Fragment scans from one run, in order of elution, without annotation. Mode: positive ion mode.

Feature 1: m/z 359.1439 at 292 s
#MZ,Rel. Int.
98.0636,13
105.0391,24
149.0582,16
163.0340,10
163.0782,100
164.0894,12
197.8932,4
231.1617,10
241.1605,9
245.0865,13
253.0899,8
253.1794,7
263.1679,10
278.2179,5
285.0730,10
293.2171,8
305.1851,7
323.2168,10
325.2310,4
339.2370,10
343.2600,8
357.1284,10
357.2172,8
359.1420,78

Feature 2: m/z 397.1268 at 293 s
#MZ,Rel. Int.
156.0775,59
163.0691,37
178.9987,59
181.1250,42
196.9860,49
197.1337,46
205.0898,52
215.1298,50
228.8784,36
233.0591,39
238.1405,27
251.1278,50
261.0812,40
261.1133,100
269.1316,54
275.0768,44
287.0728,30
292.1194,65
295.1405,42
299.1422,35
307.1895,62
337.1131,71
338.1156,26
353.1734,30
353.2122,36
359.1320,27
377.2361,30
378.2268,43
380.1782,57
381.2007,29
389.0940,63
390.2118,35
395.1276,49
395.1750,26
395.2343,77
395.3443,47

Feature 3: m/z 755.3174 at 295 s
#MZ,Rel. Int.
135.0500,11
166.0730,11
167.0911,17
169.1013,21
173.1077,14
181.0944,12
195.1231,30
196.0986,11
209.1342,15
225.1170,13
229.0868,13
235.1500,17
245.1961,12
253.1543,49
254.1543,11
313.1686,11
395.1786,13
445.2151,17
455.1743,17
455.2085,24
465.1175,11
473.1988,16
515.2249,33
516.2114,11
516.2359,15
575.1651,16
575.2401,24
635.2656,49
636.2765,20
695.0752,11
695.2259,32
695.2859,100
696.2482,21
696.2934,49
719.3885,11
753.3998,17

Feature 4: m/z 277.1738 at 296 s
#MZ,Rel. Int.
95.0871,45
123.1200,50
137.1344,100
147.0915,45
151.0680,55
163.1408,30
181.1207,49
189.0507,43
209.1499,48
211.1560,28
220.0653,43
241.1113,32
241.1824,37
244.1002,52
261.1017,64
261.1635,44
261.8358,14

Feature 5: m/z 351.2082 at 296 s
#MZ,Rel. Int.
101.0623,8
145.1041,9
151.0875,13
160.9906,8
206.0575,10
216.1201,4
251.9285,8
291.1690,15
291.2039,7
291.2253,13
307.1265,9
325.0098,8
327.1844,13
337.0284,12
339.2164,16
349.1628,15
349.1968,22
351.2090,100

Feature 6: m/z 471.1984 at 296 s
#MZ,Rel. Int.
160.0814,4
163.0519,4
175.0748,6
209.1053,4
229.1346,4
233.0519,10
233.0789,31
234.0894,5
243.1149,4
245.2022,5
257.0480,6
261.0727,20
261.1088,100
262.0704,5
262.1098,4
299.9707,4
317.1769,4
343.2315,4
345.2546,4
389.2120,5
392.7920,4
411.0787,5
413.1300,6
415.1778,4
437.1443,5
468.1953,4
469.1138,8
469.1757,6
469.2288,4

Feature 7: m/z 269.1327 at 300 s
#MZ,Rel. Int.
153.0502,3
161.0686,4
183.0391,4
205.1932,1
213.0641,3
215.1716,4
250.1194,4
250.1967,2
251.2084,7
265.0569,4
267.1545,6
269.1314,100

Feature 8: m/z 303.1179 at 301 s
#MZ,Rel. Int.
93.0400,11
127.0414,8
139.1481,7
141.0956,6
149.0268,9
149.0528,11
151.0436,9
163.0735,15
175.1186,6
175.1459,4
181.0381,8
184.0964,5
227.0756,6
243.9998,9
249.2536,3
267.0551,7
267.1230,8
285.0901,10
285.1596,4
287.0700,7
301.1531,9
301.1866,6
303.1198,100

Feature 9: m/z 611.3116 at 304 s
#MZ,Rel. Int.
122.0876,19
122.1051,18
159.1197,17
165.0947,17
177.0565,17
182.1161,16
217.0155,18
217.0428,44
218.0508,17
233.0829,26
261.0874,22
261.1243,17
262.1115,22
267.1414,18
268.1218,18
281.1385,16
321.0642,19
337.0995,25
338.1286,16
341.1882,16
365.1329,100
365.2274,17
369.0372,28
369.0887,49
370.0922,20
371.0901,21
377.1895,16
401.1695,19
415.2341,20
437.2198,16
438.2052,16
538.9393,17
609.2659,19
609.2926,22
609.3282,38
609.3659,26

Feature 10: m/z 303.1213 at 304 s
#MZ,Rel. Int.
95.0863,11
111.0361,10
139.1524,8
149.0929,12
169.1174,3
171.0532,7
173.1212,9
195.1159,11
223.1289,9
251.0876,7
261.0734,7
263.1318,9
285.1130,8
285.2430,11
301.2117,6
303.1185,100

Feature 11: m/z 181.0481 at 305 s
#MZ,Rel. Int.
105.0357,100
128.9610,18

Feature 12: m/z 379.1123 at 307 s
#MZ,Rel. Int.
101.0670,14
105.0306,9
142.9363,8
154.0213,10
165.0313,13
175.1427,10
178.1312,10
179.0422,15
195.1317,13
225.0949,11
226.0892,9
232.9971,9
238.1787,8
246.1644,14
247.1159,7
249.0470,3
261.0976,15
264.0785,8
309.0810,9
311.1158,12
342.1873,8
377.1564,8
377.2296,13
379.1095,100

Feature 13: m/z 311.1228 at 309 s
#MZ,Rel. Int.
99.0428,3
100.0479,5
111.1032,6
142.9406,11
164.0767,5
165.0960,4
170.0887,4
171.1097,2
175.1359,6
180.9909,4
183.1056,5
231.1767,4
243.0472,2
245.1996,6
247.0768,4
254.0838,3
271.0807,4
274.1726,4
275.2047,3
277.0978,2
277.1988,7
277.2258,12
282.9823,4
291.1927,7
293.2089,3
294.2648,8
295.1684,4
295.2241,16
309.1220,5
309.1550,3
309.2065,12
311.1248,100

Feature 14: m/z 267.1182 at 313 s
#MZ,Rel. Int.
112.1151,14
113.0975,7
166.9182,8
175.0872,12
205.1582,7
227.1909,11
249.2146,12
261.1043,15
265.1498,10
265.2355,7
267.1181,100

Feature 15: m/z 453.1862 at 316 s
#MZ,Rel. Int.
121.1007,14
129.0592,10
186.0944,10
189.0379,7
192.1217,8
217.0172,8
228.0794,9
233.0756,4
233.1357,6
239.1564,8
241.0767,6
245.1896,10
253.1258,7
262.1091,5
267.0483,8
267.1381,7
291.1745,6
293.2189,6
297.2092,3
304.1927,7
310.9367,5
313.2019,8
315.1197,7
334.2032,8
337.1364,6
355.2267,10
390.2697,8
393.1902,8
403.2595,7
415.2563,5
416.3204,5
419.2600,4
432.2662,4
451.1636,6
451.2408,13
453.1824,100

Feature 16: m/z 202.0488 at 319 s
#MZ,Rel. Int.
126.0541,14
167.1025,11
183.1327,16
200.1175,5
202.0482,100

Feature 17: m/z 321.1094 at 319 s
#MZ,Rel. Int.
145.0854,28
169.0786,19
173.0772,26
180.0432,42
211.0815,19
218.0833,18
223.1770,27
227.1241,23
229.1332,27
247.0728,13
247.1392,6
253.1608,21
259.1195,24
259.1479,25
261.1028,27
265.2616,27
271.2625,21
277.1050,26
277.1762,29
283.2782,13
284.1443,9
284.2620,28
287.1555,9
299.0806,15
301.1066,18
301.2801,25
301.3031,25
303.1859,17
318.2976,23
319.1716,24
319.2064,23
319.3010,100

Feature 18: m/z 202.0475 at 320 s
#MZ,Rel. Int.
97.9960,9
109.0687,13
117.0378,13
170.1315,3
193.1256,13
202.0477,100

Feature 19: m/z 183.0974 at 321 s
#MZ,Rel. Int.
120.0810,8
141.0425,32
165.0979,23
165.1196,24
179.9812,25
183.0987,100

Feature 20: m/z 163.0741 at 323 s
#MZ,Rel. Int.
91.0488,13
105.0355,23
163.0721,100

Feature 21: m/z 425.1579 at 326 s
#MZ,Rel. Int.
111.0913,3
114.0746,5
114.0889,7
116.0491,2
139.1092,5
149.0632,6
157.0922,8
163.0559,5
163.0702,6
165.1510,3
180.9853,4
219.1474,5
237.0389,2
239.1725,3
240.1229,6
241.1436,4
263.1671,4
276.1811,5
293.1755,4
303.1191,5
335.2777,2
338.1126,2
351.1528,3
351.2816,3
367.1940,5
382.1713,2
389.3132,6
407.2841,5
423.2928,2
425.1525,100

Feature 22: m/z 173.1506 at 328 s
#MZ,Rel. Int.
89.0628,56
103.0738,100
155.1425,46

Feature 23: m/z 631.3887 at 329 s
#MZ,Rel. Int.
107.0690,8
127.1156,7
149.0597,83
177.1370,7
179.1493,10
201.1399,7
227.1328,6
234.1133,6
279.2303,9
280.2315,7
281.1075,6
281.2486,11
282.2249,7
290.1768,9
297.1922,7
299.2708,7
315.0768,9
315.1256,35
316.0820,6
316.1152,12
317.1531,6
317.2022,19
318.3023,11
319.1581,6
319.2009,14
319.2259,31
319.2828,8
337.1071,100
338.0948,11
338.1103,12
343.1136,7
471.7333,8
490.2226,7
548.2095,9
611.3178,9
631.3875,9

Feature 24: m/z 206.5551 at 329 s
#MZ,Rel. Int.
105.0110,18
105.0331,100
106.0303,11
160.9928,15
172.9906,9
179.0084,11
197.0093,21
202.9792,11

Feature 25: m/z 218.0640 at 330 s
#MZ,Rel. Int.
93.0024,14
105.0313,100
106.0371,17
160.9807,28
179.0060,6
196.9970,17
197.0122,27
200.9892,12
201.1503,11
202.0049,11
214.9796,15
215.0087,33

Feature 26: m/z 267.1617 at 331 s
#MZ,Rel. Int.
133.1016,67
181.0529,85
197.0055,58
208.1782,52
213.0733,46
222.9391,43
249.1584,34
251.2039,100

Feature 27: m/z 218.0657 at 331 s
#MZ,Rel. Int.
105.0358,100
160.9878,9
164.0733,9
178.9963,15
197.0117,65
201.0070,9
204.0501,21
215.0252,64
215.9676,10
216.0253,4

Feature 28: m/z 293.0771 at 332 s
#MZ,Rel. Int.
105.0324,6
139.0924,4
149.0584,10
183.0894,2
205.1084,3
261.0620,7
266.1428,4
276.2144,3
277.1751,4
285.0597,2
293.0748,100

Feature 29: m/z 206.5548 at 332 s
#MZ,Rel. Int.
105.0341,100
106.0342,17
121.0348,5
197.0216,10

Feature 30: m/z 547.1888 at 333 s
#MZ,Rel. Int.
233.0787,18
337.1034,100
338.1090,19
339.1056,5

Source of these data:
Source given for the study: environmental samples
Acquired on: maXis
This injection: setting: semi-arid steppe facility; method: reverse phase C18, positive ESI, maXis II; material: soil swab near human cadaver; treatment: cadaver decomposition
Title: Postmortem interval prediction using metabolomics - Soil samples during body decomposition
